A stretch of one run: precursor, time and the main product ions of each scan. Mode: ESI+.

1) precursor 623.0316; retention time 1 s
LARGE (> 50 %): 540.0038, 623.0317. MEDIUM (10–50 %): 331.9437, 393.9633, 413.9702, 415.9658, 455.9821, 475.9896, 477.9847, 541.0066, 558.0145. SMALL (≤ 10 %): 289.9312, 351.9513, 457.9794.

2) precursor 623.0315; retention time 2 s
LARGE (> 50 %): 540.0032, 623.0314. MEDIUM (10–50 %): 331.9445, 393.9634, 413.9702, 415.9663, 455.9821, 475.9895, 477.9853, 541.0078, 558.0146. SMALL (≤ 10 %): 289.9310, 351.9509, 457.9788.

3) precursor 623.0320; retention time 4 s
LARGE (> 50 %): 540.0037, 623.0313. MEDIUM (10–50 %): 331.9444, 393.9638, 413.9708, 415.9668, 455.9831, 475.9899, 477.9849, 558.0156. SMALL (≤ 10 %): 289.9314, 351.9510, 457.9787, 541.0061.

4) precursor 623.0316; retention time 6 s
LARGE (> 50 %): 540.0039, 623.0317. MEDIUM (10–50 %): 331.9439, 393.9640, 413.9703, 415.9666, 455.9829, 475.9894, 477.9855, 541.0078, 558.0150. SMALL (≤ 10 %): 289.9314, 351.9518, 457.9782.

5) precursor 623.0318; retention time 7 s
LARGE (> 50 %): 540.0036, 623.0313. MEDIUM (10–50 %): 331.9437, 393.9636, 413.9702, 415.9667, 455.9826, 475.9900, 477.9853, 558.0153. SMALL (≤ 10 %): 289.9316, 351.9513, 457.9788, 541.0075.

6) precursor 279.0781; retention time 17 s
LARGE (> 50 %): 108.0160, 124.0606, 204.0253. MEDIUM (10–50 %): 92.0191, 155.9886, 186.0130, 213.0959, 279.0782. SMALL (≤ 10 %): 95.0303, 122.0449, 125.0630.

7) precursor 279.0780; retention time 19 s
LARGE (> 50 %): 108.0161, 124.0607. MEDIUM (10–50 %): 92.0190, 122.0446, 155.9886, 186.0131, 204.0256, 213.0955. SMALL (≤ 10 %): 95.0299, 110.0318, 125.0638, 279.0777.

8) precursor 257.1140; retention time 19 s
LARGE (> 50 %): 200.0761, 213.0848, 214.0936, 227.0639, 229.1173, 241.0815, 242.0886. MEDIUM (10–50 %): 164.0480, 197.0649, 199.0684, 201.1185, 212.0889, 213.0483, 228.0729.

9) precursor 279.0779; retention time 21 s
LARGE (> 50 %): 108.0163, 124.0606, 204.0247. MEDIUM (10–50 %): 92.0204, 125.0649, 155.9886, 186.0132, 213.0940. SMALL (≤ 10 %): 68.0152, 93.0238, 95.0291, 107.0310, 109.0199, 219.0895.

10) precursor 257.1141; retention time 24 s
LARGE (> 50 %): 199.0696, 200.0770, 201.1201, 213.0829, 214.0918, 227.0654, 228.0721, 229.1180, 241.0814, 242.0886. MEDIUM (10–50 %): 169.0673, 186.0952, 197.0656, 213.0487.

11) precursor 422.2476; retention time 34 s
LARGE (> 50 %): 114.1004. MEDIUM (10–50 %): 100.0822, 115.1050, 422.2455. SMALL (≤ 10 %): 85.0579, 86.0641, 130.9764, 135.0565, 160.1110.

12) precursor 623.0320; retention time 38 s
LARGE (> 50 %): 540.0043, 623.0317. MEDIUM (10–50 %): 331.9438, 393.9641, 413.9704, 415.9664, 455.9828, 475.9900, 477.9853, 558.0153. SMALL (≤ 10 %): 289.9300, 351.9503, 457.9805, 541.0056.

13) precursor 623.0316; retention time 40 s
LARGE (> 50 %): 540.0043, 623.0317. MEDIUM (10–50 %): 331.9440, 393.9637, 413.9703, 415.9674, 455.9829, 475.9898, 477.9859, 558.0150. SMALL (≤ 10 %): 289.9316, 351.9520, 457.9791, 541.0060.

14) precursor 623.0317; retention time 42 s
LARGE (> 50 %): 540.0040, 623.0317. MEDIUM (10–50 %): 331.9434, 393.9642, 413.9705, 415.9663, 455.9827, 475.9898, 477.9859, 541.0073, 558.0153. SMALL (≤ 10 %): 289.9308, 351.9512, 457.9795.

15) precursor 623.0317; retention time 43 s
LARGE (> 50 %): 540.0038, 623.0314. MEDIUM (10–50 %): 331.9433, 393.9637, 413.9707, 415.9663, 455.9824, 475.9895, 477.9856, 558.0149. SMALL (≤ 10 %): 289.9311, 351.9509, 457.9776, 541.0062.

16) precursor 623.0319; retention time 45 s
LARGE (> 50 %): 540.0040, 623.0314. MEDIUM (10–50 %): 331.9441, 393.9639, 413.9710, 415.9669, 455.9833, 475.9895, 477.9858, 541.0064, 558.0156. SMALL (≤ 10 %): 289.9306, 351.9506, 457.9800.

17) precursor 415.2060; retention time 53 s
LARGE (> 50 %): 119.0586. MEDIUM (10–50 %): 107.0584, 120.0621, 135.0556. SMALL (≤ 10 %): 91.0257, 204.0298.

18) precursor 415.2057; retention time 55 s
LARGE (> 50 %): 119.0584. MEDIUM (10–50 %): 107.0592, 135.0573. SMALL (≤ 10 %): 114.1005, 117.0397, 120.0634, 222.0420.

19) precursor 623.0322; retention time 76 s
LARGE (> 50 %): 540.0037, 623.0317. MEDIUM (10–50 %): 331.9437, 393.9634, 413.9712, 415.9657, 455.9830, 475.9899, 477.9855, 558.0159. SMALL (≤ 10 %): 289.9308, 351.9514, 457.9780, 541.0064.

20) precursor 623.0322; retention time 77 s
LARGE (> 50 %): 540.0042, 623.0318. MEDIUM (10–50 %): 331.9445, 393.9647, 413.9709, 415.9664, 455.9833, 475.9895, 477.9858, 558.0153. SMALL (≤ 10 %): 289.9312, 351.9518, 457.9775, 541.0087.

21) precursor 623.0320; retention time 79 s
LARGE (> 50 %): 540.0042, 623.0317. MEDIUM (10–50 %): 331.9443, 393.9635, 413.9708, 415.9659, 455.9825, 475.9893, 477.9852, 558.0160. SMALL (≤ 10 %): 289.9315, 351.9512, 457.9785, 541.0065.

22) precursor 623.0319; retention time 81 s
LARGE (> 50 %): 540.0038, 623.0315. MEDIUM (10–50 %): 331.9438, 393.9632, 413.9711, 415.9654, 455.9829, 475.9894, 477.9859, 541.0063, 558.0149. SMALL (≤ 10 %): 289.9309, 351.9507, 457.9785.

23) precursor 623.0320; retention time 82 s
LARGE (> 50 %): 540.0042, 623.0314. MEDIUM (10–50 %): 331.9438, 393.9637, 413.9713, 415.9665, 455.9832, 475.9893, 477.9848, 541.0071, 558.0148. SMALL (≤ 10 %): 289.9318, 351.9508, 457.9789.

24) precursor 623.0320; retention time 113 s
LARGE (> 50 %): 540.0043, 623.0322. MEDIUM (10–50 %): 393.9637, 413.9702, 415.9669, 455.9825, 475.9897, 477.9856, 558.0145. SMALL (≤ 10 %): 289.9310, 331.9445, 351.9514, 457.9792, 541.0063.

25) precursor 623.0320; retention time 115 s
LARGE (> 50 %): 540.0043, 623.0320. MEDIUM (10–50 %): 393.9637, 413.9710, 415.9666, 455.9827, 475.9889, 477.9857, 558.0152. SMALL (≤ 10 %): 289.9307, 331.9434, 351.9513, 457.9788, 541.0070.

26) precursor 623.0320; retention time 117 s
LARGE (> 50 %): 540.0042, 623.0321. MEDIUM (10–50 %): 331.9437, 393.9645, 413.9706, 415.9662, 455.9827, 475.9899, 477.9860, 541.0069, 558.0154. SMALL (≤ 10 %): 289.9307, 351.9513, 457.9779.

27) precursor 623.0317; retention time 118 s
LARGE (> 50 %): 540.0038, 623.0317. MEDIUM (10–50 %): 331.9434, 393.9636, 413.9709, 415.9664, 455.9834, 475.9895, 477.9856, 541.0070, 558.0149. SMALL (≤ 10 %): 289.9310, 351.9514, 457.9786.

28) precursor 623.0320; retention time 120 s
LARGE (> 50 %): 540.0038, 623.0314. MEDIUM (10–50 %): 331.9435, 393.9635, 413.9704, 415.9655, 455.9821, 475.9906, 477.9857, 558.0155. SMALL (≤ 10 %): 289.9314, 351.9511, 457.9785, 541.0064.

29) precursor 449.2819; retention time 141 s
LARGE (> 50 %): 449.2830. SMALL (≤ 10 %): 337.1557.

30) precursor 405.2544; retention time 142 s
LARGE (> 50 %): 405.2550. SMALL (≤ 10 %): 164.9635, 187.9814.

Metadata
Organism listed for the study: Moorena bouillonii
Instrument: impact HD
This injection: extract: dichloromethane-methanol (2:1); material: cyanobacterial biomass; latitude and longitude as deposited: 27.35 N, 33.91 E; setting: Red Sea
Study: Moorena bouillonii extracts
